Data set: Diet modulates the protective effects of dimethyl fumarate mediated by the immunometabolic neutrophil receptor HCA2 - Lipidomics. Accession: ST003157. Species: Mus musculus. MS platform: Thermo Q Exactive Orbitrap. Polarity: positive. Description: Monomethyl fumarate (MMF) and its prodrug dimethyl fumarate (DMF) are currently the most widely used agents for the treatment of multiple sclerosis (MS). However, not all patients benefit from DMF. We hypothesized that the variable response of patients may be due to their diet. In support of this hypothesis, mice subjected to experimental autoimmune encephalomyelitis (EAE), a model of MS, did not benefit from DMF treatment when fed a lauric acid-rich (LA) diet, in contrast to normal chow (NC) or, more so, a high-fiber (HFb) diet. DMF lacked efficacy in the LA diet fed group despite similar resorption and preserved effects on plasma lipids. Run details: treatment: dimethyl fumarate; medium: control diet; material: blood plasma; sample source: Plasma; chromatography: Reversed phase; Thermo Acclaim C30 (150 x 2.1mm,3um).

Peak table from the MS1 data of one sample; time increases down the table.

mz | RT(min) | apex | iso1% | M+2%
2371.1816 | 8.91 | 6.3e6 | 70 | -
2360.6894 | 8.91 | 5.3e6 | - | -
575.5020 | 8.91 | 4.3e6 | - | -
2305.6731 | 8.91 | 3.3e6 | 140 | -
2350.1765 | 8.91 | 2.5e6 | - | -
2382.1776 | 8.97 | 1.0e7 | 69 | -
1572.0956 | 8.97 | 9.3e6 | 110 | -
2373.7004 | 8.97 | 6.2e6 | - | -
1991.4041 | 8.97 | 6.0e6 | - | -
1588.6241 | 8.97 | 5.6e6 | - | -
1599.1154 | 8.97 | 4.0e6 | - | -
802.5924 | 8.97 | 1.4e6 | - | -
805.6193 | 9.03 | 9.8e6 | - | -
2334.6881 | 9.03 | 8.5e6 | - | -
1941.8965 | 9.03 | 5.7e6 | - | -
2326.6970 | 9.03 | 4.4e6 | - | -
2332.6813 | 9.03 | 3.8e6 | 182 | -
1550.1070 | 9.03 | 3.7e6 | - | -
2287.1860 | 9.08 | 9.2e6 | - | -
2285.1886 | 9.08 | 7.7e6 | - | -
1921.4243 | 9.08 | 6.2e6 | - | -
758.4173 | 9.08 | 3.4e6 | - | -
2690.4611 | 9.08 | 2.8e6 | - | -
770.0567 | 9.08 | 1.5e6 | - | -
379.0269 | 9.14 | 6.2e6 | 42 | -
379.2775 | 9.14 | 5.4e6 | - | -
1148.3333 | 9.14 | 5.0e6 | 156 | -
2676.4655 | 9.14 | 4.5e6 | - | -
2308.6777 | 9.19 | 8.9e6 | 196 | -
1549.1357 | 9.19 | 8.7e6 | - | -
758.7009 | 9.19 | 7.0e6 | - | -
758.7829 | 9.19 | 4.0e6 | - | -
1928.8919 | 9.19 | 3.7e6 | 121 | -
1923.3784 | 9.19 | 2.7e6 | - | -
1159.3321 | 9.25 | 9.8e6 | 121 | -
1556.0958 | 9.25 | 9.4e6 | 162 | -
1172.3371 | 9.25 | 8.2e6 | 146 | -
1942.9025 | 9.25 | 8.0e6 | 203 | -
2300.7049 | 9.25 | 7.8e6 | 46 | 29
1558.0986 | 9.25 | 5.5e6 | - | -
1933.4150 | 9.25 | 4.5e6 | 70 | -
796.5220 | 9.25 | 4.1e6 | 75 | -
1563.6264 | 9.25 | 3.6e6 | - | -
2307.6783 | 9.25 | 3.5e6 | - | -
1922.4163 | 9.25 | 2.7e6 | - | -
2313.1776 | 9.25 | 2.7e6 | - | -
769.5604 | 9.25 | 1.9e6 | - | -
1956.4152 | 9.31 | 1.1e7 | 93 | -
1565.6319 | 9.31 | 1.0e7 | 60 | -
1956.9177 | 9.31 | 1.0e7 | 60 | -
2336.6988 | 9.31 | 9.6e6 | - | -
2336.1960 | 9.31 | 9.1e6 | - | -
2349.7074 | 9.31 | 6.6e6 | - | -
1969.4203 | 9.31 | 5.5e6 | - | -
1174.3487 | 9.31 | 3.7e6 | 85 | -
2338.6749 | 9.31 | 3.1e6 | - | -
1576.6281 | 9.31 | 2.4e6 | 266 | -
1542.5993 | 9.31 | 2.3e6 | - | -
1947.8960 | 9.31 | 2.1e6 | - | -
816.5895 | 9.37 | 7.7e6 | 46 | -
1550.1240 | 9.37 | 6.8e6 | - | -
1185.3448 | 9.37 | 5.7e6 | 129 | -
1604.1659 | 9.37 | 5.0e6 | 91 | -
577.5191 | 9.37 | 4.1e6 | - | -
822.5390 | 9.37 | 2.2e6 | 49 | -
1633.1197 | 9.37 | 1.6e6 | - | -
848.5371 | 9.43 | 5.3e6 | - | -
846.5974 | 9.43 | 5.3e6 | 53 | -
1614.1442 | 9.43 | 2.1e6 | 96 | -
828.5477 | 9.43 | 1.6e6 | - | -
842.6273 | 9.48 | 7.2e6 | 55 | -
651.5326 | 9.48 | 4.2e6 | - | -
799.5576 | 9.48 | 2.2e6 | - | -
1602.1505 | 9.48 | 1.9e6 | - | -
829.6772 | 9.48 | 1.4e6 | - | -
738.6489 | 9.48 | 7.6e5 | - | -
361.2727 | 9.48 | 7.6e5 | - | -
1535.1711 | 9.53 | 1.1e7 | 141 | -
1584.1726 | 9.53 | 3.4e6 | 127 | -
1549.1928 | 9.58 | 7.9e6 | - | -
1469.1254 | 9.58 | 6.0e6 | - | -
1662.1511 | 9.58 | 5.0e6 | 110 | 58
1587.2065 | 9.58 | 4.3e6 | 105 | -
706.5437 | 9.58 | 1.4e6 | - | -
1668.1107 | 9.58 | 1.2e6 | - | -
1686.1410 | 9.58 | 9.9e5 | - | -
814.6093 | 9.58 | 9.5e5 | - | -
762.5256 | 9.58 | 9.1e5 | - | -
1695.1360 | 9.63 | 7.1e6 | 118 | 82
1796.0975 | 9.63 | 6.2e6 | 86 | 58
1645.1184 | 9.63 | 5.7e6 | 91 | 50
2677.7073 | 9.63 | 4.9e6 | 168 | -
1572.2132 | 9.63 | 4.9e6 | - | -
751.5993 | 9.63 | 3.9e6 | - | -
1499.1732 | 9.63 | 3.6e6 | 90 | -
341.3043 | 9.63 | 3.1e6 | - | -
1616.1630 | 9.63 | 3.0e6 | 113 | -
1600.1656 | 9.63 | 2.8e6 | 68 | -
1639.1596 | 9.63 | 2.6e6 | - | -
869.5518 | 9.63 | 1.9e6 | - | -
2683.6600 | 9.63 | 1.8e6 | - | -
1680.1420 | 9.63 | 1.7e6 | - | -
2548.6778 | 9.63 | 1.1e6 | - | -
1670.1236 | 9.63 | 1.0e6 | - | -
2557.6930 | 9.63 | 1.0e6 | - | -
654.5525 | 9.63 | 5.5e5 | - | -
1635.0799 | 9.70 | 9.5e6 | 115 | 56
1532.0986 | 9.70 | 8.5e6 | - | -
1576.1655 | 9.70 | 7.7e6 | 103 | 51
1602.1798 | 9.70 | 6.1e6 | 92 | -
860.6173 | 9.70 | 5.8e6 | 53 | -
1530.1455 | 9.70 | 3.8e6 | 90 | -
1693.1222 | 9.70 | 3.4e6 | 97 | -
1630.0988 | 9.70 | 2.6e6 | - | -
1495.1481 | 9.70 | 2.2e6 | 71 | -
1504.1323 | 9.70 | 1.8e6 | - | -
1628.1817 | 9.70 | 1.4e6 | - | -
1818.0787 | 9.70 | 1.3e6 | 135 | -
1551.1527 | 9.76 | 8.9e6 | 51 | 21
601.5189 | 9.76 | 6.4e6 | 50 | -
1519.1803 | 9.76 | 6.0e6 | 93 | -
1534.1071 | 9.76 | 4.5e6 | - | -
632.5231 | 9.76 | 4.2e6 | 54 | 19
607.5093 | 9.76 | 3.2e6 | - | -
1527.1179 | 9.76 | 2.3e6 | - | -
1524.1313 | 9.76 | 2.1e6 | - | -
1575.1536 | 9.76 | 2.1e6 | - | -
615.4999 | 9.76 | 1.9e6 | - | -
716.5560 | 9.76 | 1.7e6 | 41 | -
597.4854 | 9.76 | 1.5e6 | - | -
1717.1181 | 9.76 | 1.3e6 | 81 | 74
1526.1974 | 9.76 | 1.3e6 | - | -
1667.1045 | 9.76 | 6.3e5 | - | -
704.5763 | 9.76 | 6.1e5 | - | -
830.5646 | 9.81 | 9.1e6 | - | -
788.5563 | 9.81 | 8.3e6 | 48 | -
692.5585 | 9.81 | 5.1e6 | 43 | -
840.5875 | 9.81 | 3.3e6 | 59 | -
814.5718 | 9.81 | 3.1e6 | 60 | -
1556.1644 | 9.81 | 2.6e6 | 96 | -
931.5239 | 9.81 | 2.3e6 | 53 | -
743.6079 | 9.81 | 1.8e6 | 63 | -
768.5522 | 9.81 | 1.1e6 | - | -
1656.1349 | 9.81 | 6.8e5 | - | -
1580.1662 | 9.87 | 6.1e6 | 88 | 52
1606.1795 | 9.87 | 2.4e6 | 75 | -
1648.1442 | 9.87 | 2.1e6 | 64 | -
1699.0923 | 9.87 | 1.8e6 | - | -
1659.1464 | 9.87 | 1.8e6 | 101 | -
1701.1117 | 9.87 | 1.4e6 | - | -
1683.1415 | 9.87 | 1.4e6 | 121 | -
822.5412 | 9.87 | 1.2e6 | 46 | -
1669.1228 | 9.87 | 1.2e6 | - | -
1598.1361 | 9.87 | 1.1e6 | 64 | -
1692.1007 | 9.87 | 7.4e5 | - | -
901.5709 | 9.87 | 6.2e5 | - | -
829.6185 | 9.92 | 8.5e6 | 51 | 17
863.5642 | 9.92 | 7.2e6 | 45 | -
885.5466 | 9.92 | 5.9e6 | 80 | -
834.5264 | 9.92 | 3.5e6 | 46 | -
804.5523 | 9.92 | 2.9e6 | 56 | -
907.5293 | 9.92 | 2.4e6 | - | -
844.5831 | 9.92 | 2.3e6 | - | -
1675.0969 | 9.92 | 2.3e6 | 119 | 79
874.5552 | 9.92 | 2.2e6 | 47 | -
828.5488 | 9.92 | 1.2e6 | 54 | -
1596.1112 | 9.92 | 1.1e6 | - | -
1609.1143 | 9.92 | 1.0e6 | - | -
1644.1156 | 9.92 | 7.1e5 | - | -
611.5372 | 9.92 | 4.6e5 | - | -
1469.0126 | 9.97 | 4.0e6 | 85 | 47
1447.0294 | 9.97 | 2.2e6 | - | -
1299.9271 | 9.97 | 1.7e6 | - | -
856.5092 | 9.97 | 1.3e6 | - | -
1473.0447 | 9.97 | 8.9e5 | - | -
1349.9473 | 10.03 | 9.5e6 | - | -
721.5069 | 10.03 | 8.9e6 | 67 | -
1327.9078 | 10.03 | 8.6e6 | - | -
570.5472 | 10.03 | 8.2e6 | 40 | -
651.5354 | 10.03 | 5.1e6 | 46 | -
844.6215 | 10.03 | 4.8e6 | 52 | -
439.2029 | 10.03 | 4.5e6 | - | -
701.4090 | 10.03 | 4.4e6 | 51 | -
766.5407 | 10.03 | 3.9e6 | 51 | -
726.4624 | 10.03 | 3.1e6 | 54 | -
838.5604 | 10.03 | 2.2e6 | 61 | -
1438.0434 | 10.03 | 2.1e6 | 89 | -
1442.9975 | 10.03 | 1.8e6 | 83 | -
736.5434 | 10.03 | 1.1e6 | - | -
653.5509 | 10.03 | 1.0e6 | - | -
1496.0353 | 10.03 | 9.4e5 | - | -
850.5592 | 10.03 | 9.3e5 | - | -
687.4953 | 10.09 | 9.3e6 | 47 | -
665.5132 | 10.09 | 3.6e6 | 54 | -
609.5241 | 10.09 | 3.0e6 | - | -
867.5838 | 10.09 | 2.7e6 | - | -
848.5369 | 10.09 | 1.1e6 | - | -
872.5405 | 10.09 | 8.9e5 | - | -
1457.0098 | 10.14 | 3.1e6 | 108 | -
764.5584 | 10.14 | 2.7e6 | 50 | -
886.6312 | 10.14 | 2.3e6 | 72 | -
776.5585 | 10.14 | 2.2e6 | 48 | -
1435.0306 | 10.14 | 2.2e6 | - | -
1527.1555 | 10.14 | 8.1e5 | - | -
1540.1717 | 10.19 | 8.0e6 | 103 | 61
1566.1952 | 10.19 | 7.2e6 | 91 | -
1544.1663 | 10.19 | 7.2e6 | 89 | -
862.5545 | 10.19 | 5.1e6 | - | -
1536.1761 | 10.19 | 3.4e6 | - | -
1556.1704 | 10.19 | 3.3e6 | 84 | 79
1492.1109 | 10.19 | 3.2e6 | - | -
1582.1863 | 10.19 | 3.0e6 | 109 | -
1552.1697 | 10.19 | 2.8e6 | 102 | -
789.5474 | 10.19 | 2.4e6 | - | -
768.6643 | 10.19 | 2.3e6 | 40 | -
1575.1526 | 10.19 | 1.7e6 | - | -
1601.1689 | 10.19 | 1.5e6 | - | -
768.6502 | 10.19 | 1.3e6 | - | -
1509.1063 | 10.19 | 1.2e6 | - | -
900.5703 | 10.19 | 1.1e6 | - | -
1530.1636 | 10.19 | 9.9e5 | - | -
583.5083 | 10.25 | 3.6e6 | - | -
1519.1324 | 10.25 | 2.9e6 | 50 | -
768.4954 | 10.25 | 2.7e6 | - | -
772.5271 | 10.25 | 2.5e6 | - | -
833.6530 | 10.25 | 2.2e6 | - | -
1534.1239 | 10.25 | 1.4e6 | 104 | -
1522.1190 | 10.25 | 1.3e6 | - | -
1558.1195 | 10.32 | 8.0e6 | 86 | 60
1628.2004 | 10.37 | 1.0e7 | - | -
1602.1814 | 10.37 | 7.9e6 | 109 | 62
834.4942 | 10.37 | 6.9e6 | 56 | -
1644.1934 | 10.37 | 6.5e6 | 96 | -
1630.1959 | 10.37 | 6.4e6 | - | -
924.5699 | 10.37 | 5.8e6 | 50 | -
872.5547 | 10.37 | 5.1e6 | - | -
1624.1554 | 10.37 | 2.5e6 | 89 | -
629.5496 | 10.42 | 8.3e6 | 54 | -
1578.1823 | 10.42 | 7.9e6 | 108 | 60
1565.2009 | 10.42 | 6.9e6 | - | -
2007.9421 | 10.42 | 3.9e6 | - | -
906.6044 | 10.42 | 3.1e6 | - | -
1600.1610 | 10.42 | 1.9e6 | - | -
845.5887 | 10.42 | 1.7e6 | - | -
1660.1491 | 10.49 | 4.2e6 | 75 | 55
1478.1504 | 10.49 | 3.1e6 | - | -
1561.1269 | 10.49 | 2.4e6 | - | -
1958.4288 | 10.49 | 1.4e6 | 168 | -
843.5833 | 10.55 | 8.7e6 | - | -
1567.1456 | 10.55 | 5.4e6 | - | -
828.6099 | 10.55 | 5.1e6 | - | -
1504.1659 | 10.55 | 4.7e6 | 97 | -
1579.6526 | 10.55 | 3.9e6 | - | -
1428.8534 | 10.55 | 3.9e6 | 75 | -
1567.6510 | 10.55 | 3.9e6 | - | -
1946.4308 | 10.55 | 3.4e6 | - | -
1199.3600 | 10.55 | 3.3e6 | 134 | -
1566.1408 | 10.55 | 2.7e6 | - | -
1608.1188 | 10.55 | 2.6e6 | 104 | -
1528.1642 | 10.55 | 2.6e6 | - | -
1554.1793 | 10.55 | 2.3e6 | - | -
1564.1324 | 10.55 | 1.9e6 | - | -
2375.7254 | 10.55 | 1.6e6 | 139 | -
658.5399 | 10.61 | 8.9e6 | 32 | -
1587.1365 | 10.61 | 6.2e6 | 41 | -
700.5259 | 10.61 | 3.7e6 | - | -
1946.9332 | 10.61 | 3.3e6 | - | -
2326.7225 | 10.61 | 3.0e6 | - | -
1948.4447 | 10.61 | 2.7e6 | 68 | -
1569.6706 | 10.61 | 2.2e6 | - | -
1993.4350 | 10.61 | 1.4e6 | - | -
1610.6378 | 10.61 | 1.0e6 | - | -
1532.1572 | 10.67 | 8.6e6 | 42 | -
1921.9301 | 10.67 | 6.9e6 | - | -
850.5525 | 10.67 | 6.4e6 | 54 | -
2328.7387 | 10.67 | 3.3e6 | - | -
1486.1196 | 10.67 | 3.1e6 | - | -
798.5437 | 10.67 | 3.1e6 | - | -
1948.9467 | 10.67 | 2.6e6 | - | -
2323.7129 | 10.67 | 1.5e6 | 119 | -
2348.7214 | 10.67 | 1.3e6 | - | -
1555.6536 | 10.72 | 4.0e6 | 88 | -
1936.9478 | 10.72 | 4.0e6 | - | -
1175.8640 | 10.72 | 3.4e6 | - | -
854.6265 | 10.72 | 3.2e6 | - | -
1582.1746 | 10.79 | 5.4e6 | - | -
1480.8879 | 10.79 | 4.7e6 | 96 | -
1553.1388 | 10.79 | 3.0e6 | - | -
1605.6662 | 10.79 | 2.9e6 | - | -
1581.1650 | 10.79 | 2.9e6 | - | -
2011.9707 | 10.85 | 5.6e6 | 68 | 80
603.5351 | 10.85 | 5.4e6 | 52 | -
2024.4765 | 10.85 | 5.3e6 | 167 | -
2000.9807 | 10.85 | 5.1e6 | - | -
2001.4874 | 10.85 | 4.7e6 | - | -
2406.7894 | 10.85 | 4.4e6 | 67 | -
2013.4892 | 10.85 | 4.4e6 | - | -
2415.7663 | 10.85 | 4.2e6 | 130 | 94
2416.2656 | 10.85 | 4.2e6 | 152 | 82
651.5363 | 10.85 | 3.6e6 | - | -
2439.7626 | 10.85 | 3.3e6 | - | -
2028.4725 | 10.85 | 2.1e6 | - | -
1631.1804 | 10.92 | 1.0e7 | 147 | -
2440.7677 | 10.92 | 1.0e7 | 169 | 95
757.6235 | 10.92 | 1.0e7 | 52 | 13
2035.9780 | 10.92 | 8.1e6 | 187 | -
2427.2661 | 10.92 | 6.2e6 | 164 | -
2455.7784 | 10.92 | 5.1e6 | 39 | -
2044.4623 | 10.92 | 2.2e6 | 101 | -
2444.7724 | 10.92 | 2.1e6 | - | -
2420.2759 | 10.92 | 2.0e6 | - | -
732.5894 | 10.92 | 1.7e6 | 74 | -
2449.7623 | 10.92 | 1.6e6 | - | -
2422.7643 | 10.92 | 1.2e6 | - | -
2017.4599 | 10.92 | 1.2e6 | - | -
1226.8871 | 10.97 | 8.4e6 | 75 | -
2046.9736 | 10.97 | 5.9e6 | 264 | -
2465.7722 | 10.97 | 3.4e6 | 97 | -
2465.2793 | 10.97 | 2.6e6 | - | -
2060.4828 | 10.97 | 2.5e6 | 146 | -
2059.9739 | 10.97 | 2.0e6 | - | -
2053.9572 | 10.97 | 1.6e6 | - | -
2053.4485 | 10.97 | 1.6e6 | - | -
1711.1696 | 11.02 | 4.5e6 | - | -
2081.9666 | 11.02 | 4.5e6 | 70 | -
1677.1729 | 11.02 | 4.3e6 | - | -
848.5536 | 11.02 | 3.6e6 | - | -
821.5891 | 11.02 | 2.9e6 | 101 | -
1562.1384 | 11.02 | 2.4e6 | - | -
1619.6838 | 11.07 | 6.6e6 | 52 | -
858.5987 | 11.07 | 5.6e6 | - | -
796.6184 | 11.07 | 5.1e6 | - | -
718.5367 | 11.07 | 4.0e6 | - | -
848.6172 | 11.07 | 3.9e6 | - | -
1214.3826 | 11.07 | 3.9e6 | 119 | -
577.5171 | 11.07 | 3.0e6 | - | -
2034.9733 | 11.07 | 2.3e6 | - | -
599.5033 | 11.11 | 1.1e7 | - | -
2405.7742 | 11.11 | 1.0e7 | 67 | -
1999.9708 | 11.11 | 1.0e7 | 104 | 43
1999.4718 | 11.11 | 8.5e6 | 137 | 85
617.5139 | 11.11 | 8.3e6 | 34 | -
1607.1805 | 11.11 | 7.9e6 | 47 | -
2391.7639 | 11.11 | 4.3e6 | - | -
748.5872 | 11.11 | 4.2e6 | - | -
2404.2703 | 11.11 | 3.6e6 | 267 | -
2407.2783 | 11.11 | 3.2e6 | - | -
786.4825 | 11.17 | 6.5e6 | 61 | -
786.4614 | 11.17 | 5.8e6 | 46 | -
2372.7817 | 11.17 | 4.1e6 | - | -
1979.4847 | 11.17 | 3.6e6 | - | -
2378.2601 | 11.17 | 3.4e6 | 55 | -
2762.0673 | 11.17 | 3.4e6 | 202 | -
2786.0678 | 11.17 | 3.0e6 | - | -
2367.2717 | 11.17 | 2.0e6 | 162 | -
2388.7475 | 11.17 | 1.6e6 | - | -
2358.2860 | 11.22 | 1.0e7 | 340 | -
1583.1845 | 11.22 | 9.5e6 | 152 | -
1964.9949 | 11.22 | 7.3e6 | 283 | -
1571.9810 | 11.22 | 5.7e6 | 103 | -
2762.5783 | 11.22 | 5.3e6 | 157 | 98
2773.0727 | 11.22 | 5.3e6 | 143 | -
2377.7669 | 11.22 | 5.1e6 | 64 | -
2368.7825 | 11.22 | 5.1e6 | 226 | -
1572.4090 | 11.22 | 4.8e6 | 112 | -
2361.8039 | 11.22 | 4.3e6 | - | -
2643.6389 | 11.22 | 3.4e6 | - | -
787.1858 | 11.22 | 2.9e6 | - | -
1984.4696 | 11.22 | 2.9e6 | 78 | -
393.2934 | 11.22 | 2.6e6 | - | -
393.0427 | 11.22 | 2.6e6 | 49 | -
1984.9649 | 11.22 | 2.2e6 | - | -
2642.9585 | 11.22 | 2.0e6 | 107 | -
2413.7568 | 11.22 | 1.6e6 | - | -
269.8466 | 11.22 | 1.2e6 | - | -
264.4712 | 11.22 | 1.1e6 | - | -
269.9178 | 11.22 | 1.1e6 | - | -
262.1957 | 11.22 | 1.0e6 | - | -
264.6939 | 11.22 | 9.9e5 | - | -
2773.5660 | 11.26 | 7.8e6 | 108 | 58
1975.9783 | 11.26 | 7.3e6 | 220 | -
1530.1407 | 11.26 | 3.1e6 | 115 | -
2119.2313 | 11.26 | 2.6e6 | - | -
733.6221 | 11.26 | 2.4e6 | - | -
264.5271 | 11.26 | 2.2e6 | - | -
264.5828 | 11.26 | 1.8e6 | - | -
264.6387 | 11.26 | 1.7e6 | - | -
524.3687 | 11.26 | 9.6e5 | - | -
264.7500 | 11.26 | 8.5e5 | - | -
1986.9695 | 11.29 | 8.8e6 | 245 | -
1190.3914 | 11.29 | 7.6e6 | 131 | -
797.5927 | 11.29 | 4.2e6 | 106 | -
1604.1977 | 11.29 | 4.1e6 | 96 | 70
1600.6602 | 11.29 | 2.4e6 | - | -
1593.1698 | 11.29 | 1.4e6 | - | -
1201.3814 | 11.33 | 1.0e7 | 147 | -
2384.2441 | 11.33 | 5.4e6 | - | -
2373.2581 | 11.33 | 4.2e6 | - | -
2361.2793 | 11.33 | 3.8e6 | - | -
2021.4731 | 11.33 | 2.8e6 | 131 | -
